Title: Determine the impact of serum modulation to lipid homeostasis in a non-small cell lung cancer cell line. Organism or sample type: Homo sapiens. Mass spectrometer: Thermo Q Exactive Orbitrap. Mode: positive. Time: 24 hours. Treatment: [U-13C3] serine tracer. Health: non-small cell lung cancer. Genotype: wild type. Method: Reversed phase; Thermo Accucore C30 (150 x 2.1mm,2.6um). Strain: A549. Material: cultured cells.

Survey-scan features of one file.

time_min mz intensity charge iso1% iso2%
17.80 971.654 1.2e5 - - -
17.81 737.586 2.2e5 - - -
17.81 696.475 2.1e5 - - -
17.81 356.068 2.0e5 - - -
17.81 888.441 1.7e5 - - -
17.81 783.069 1.4e5 - - -
17.81 778.230 1.4e5 - - -
17.81 906.669 1.3e5 - - -
17.81 600.431 9.4e4 - - -
17.82 762.501 5.9e5 - - -
17.82 754.571 3.4e5 1 50 -
17.82 755.064 1.5e5 - - -
17.82 399.250 1.4e5 - - -
17.82 322.174 1.2e5 - - -
17.82 637.183 1.1e5 - - -
17.82 285.009 8.8e4 - - -
17.82 887.562 5.6e5 1 53 -
17.82 794.590 5.6e5 1 45 -
17.82 501.382 1.9e5 - - -
17.82 445.422 1.4e5 - - -
17.82 588.352 1.1e5 - - -
17.83 909.545 5.7e5 1 53 -
17.83 788.293 3.4e5 - - -
17.83 578.125 2.9e5 - - -
17.83 454.336 2.1e5 - - -
17.83 489.054 1.9e5 - - -
17.83 698.358 1.4e5 - - -
17.83 906.256 9.1e4 - - -
17.84 740.556 6.2e5 1 53 -
17.84 415.126 3.2e5 1 35 -
17.84 617.466 2.9e5 - - -
17.84 509.503 2.8e5 - - -
17.84 823.541 1.9e5 - - -
17.84 672.488 1.8e5 - - -
17.84 810.276 1.7e5 - - -
17.84 268.977 1.6e5 - - -
17.84 850.249 1.6e5 1 74 -
17.84 409.382 1.6e5 - - -
17.84 1148.329 1.5e5 - - -
17.84 427.392 1.5e5 - - -
